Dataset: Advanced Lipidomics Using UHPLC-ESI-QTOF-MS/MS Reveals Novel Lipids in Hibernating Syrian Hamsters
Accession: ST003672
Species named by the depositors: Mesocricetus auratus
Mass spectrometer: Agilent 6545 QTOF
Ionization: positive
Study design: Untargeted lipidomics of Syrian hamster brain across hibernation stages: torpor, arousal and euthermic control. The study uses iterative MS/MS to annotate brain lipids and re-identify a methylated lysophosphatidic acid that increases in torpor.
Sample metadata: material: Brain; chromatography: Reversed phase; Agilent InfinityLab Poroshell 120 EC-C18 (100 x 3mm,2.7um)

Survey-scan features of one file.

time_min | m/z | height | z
12.48 | 940.773 | 5.9e2 | -
12.48 | 851.745 | 1.3e3 | -
12.48 | 734.713 | 9.7e2 | 1
12.48 | 966.789 | 7.1e2 | 1
12.48 | 1050.856 | 6.1e2 | 1
12.48 | 998.825 | 5.2e2 | 1
12.48 | 419.314 | 4.4e2 | -
12.49 | 666.687 | 7.2e2 | -
12.49 | 696.696 | 6.1e2 | -
12.49 | 163.968 | 8.1e2 | -
12.49 | 579.572 | 7.2e2 | 1
12.49 | 456.285 | 5.6e2 | -
12.49 | 1025.843 | 5.0e2 | -
12.49 | 692.702 | 4.7e2 | -
12.49 | 198.993 | 4.6e2 | -
12.49 | 992.803 | 4.5e2 | 1
12.50 | 712.683 | 4.8e2 | -
12.51 | 650.645 | 7.9e2 | -
12.51 | 657.581 | 7.8e2 | 1
12.51 | 672.626 | 7.6e2 | 1
12.51 | 631.563 | 6.8e2 | -
12.51 | 849.679 | 6.6e2 | 1
12.51 | 844.723 | 4.3e2 | -
12.51 | 852.748 | 8.0e2 | 1
12.51 | 131.162 | 5.7e2 | -
12.51 | 880.720 | 5.6e2 | -
12.51 | 167.964 | 5.2e2 | -
12.51 | 740.723 | 4.9e2 | -
12.51 | 385.178 | 4.7e2 | -
12.52 | 760.585 | 9.7e2 | -
12.52 | 1109.374 | 6.7e2 | 1
12.52 | 788.616 | 6.1e2 | -
12.52 | 856.709 | 5.7e2 | -
12.52 | 627.603 | 4.6e2 | -
12.52 | 725.640 | 1.2e3 | -
12.52 | 937.739 | 1.0e3 | 1
12.52 | 823.663 | 6.1e2 | 1
12.52 | 213.045 | 4.9e2 | -
12.52 | 463.316 | 4.5e2 | -
12.53 | 831.702 | 5.8e2 | -
12.53 | 1068.348 | 5.2e2 | 1
12.53 | 810.714 | 4.7e2 | -
12.54 | 732.616 | 1.8e3 | 1
12.54 | 1034.814 | 1.4e3 | 1
12.54 | 1092.867 | 1.3e3 | 1
12.56 | 737.570 | 9.9e2 | 1
12.56 | 684.614 | 8.7e2 | -
12.56 | 830.698 | 7.8e2 | -
12.56 | 753.546 | 5.4e2 | -
12.56 | 1068.867 | 5.1e2 | 1
12.56 | 702.658 | 4.4e2 | -
12.57 | 984.798 | 1.1e3 | -
12.57 | 1042.848 | 1.0e3 | 1
12.57 | 1010.814 | 6.8e2 | -
12.57 | 726.644 | 6.0e2 | -
12.57 | 198.993 | 5.0e2 | -
12.59 | 1204.332 | 1.8e3 | 1
12.59 | 1202.333 | 1.5e3 | 1
12.60 | 101.107 | 1.0e3 | -
12.60 | 688.520 | 5.1e2 | -
12.61 | 855.704 | 8.1e2 | -
12.61 | 867.764 | 5.5e2 | -
12.61 | 327.381 | 4.7e2 | -
12.61 | 846.694 | 4.6e2 | -
12.61 | 737.555 | 1.2e3 | 1
12.61 | 800.714 | 7.5e2 | 1
12.61 | 230.248 | 4.6e2 | -
12.62 | 872.710 | 2.0e3 | 1
12.63 | 723.580 | 5.9e2 | -
12.63 | 143.125 | 5.1e2 | -
12.64 | 710.712 | 7.0e2 | 1
12.64 | 216.959 | 5.2e2 | -
12.64 | 985.768 | 4.8e2 | -
12.64 | 325.226 | 4.5e2 | -
12.64 | 1183.394 | 7.2e2 | 1
12.64 | 1143.366 | 4.3e2 | 1
12.65 | 463.316 | 5.1e2 | -
12.65 | 685.625 | 4.8e2 | -
12.65 | 865.760 | 1.2e3 | 1
12.65 | 814.674 | 4.6e2 | -
12.65 | 723.640 | 4.6e2 | -
12.66 | 754.739 | 7.1e2 | 1
12.66 | 683.630 | 8.6e2 | -
12.66 | 696.686 | 5.1e2 | 1
12.66 | 722.713 | 4.6e2 | -
12.67 | 881.782 | 5.8e2 | 1
12.68 | 847.624 | 4.4e2 | -
12.69 | 684.619 | 5.5e2 | -
12.69 | 647.558 | 5.1e2 | -
12.69 | 449.395 | 4.7e2 | -
12.69 | 642.602 | 4.6e2 | -
12.70 | 699.659 | 4.8e2 | -
12.70 | 377.330 | 5.6e2 | -
12.71 | 1276.351 | 1.1e3 | -
12.71 | 380.337 | 1.0e3 | -
12.71 | 994.818 | 8.6e2 | 1
12.71 | 867.762 | 4.7e2 | -
12.71 | 385.178 | 4.6e2 | -
12.72 | 1277.352 | 1.4e3 | 1
12.72 | 968.804 | 9.6e2 | 1
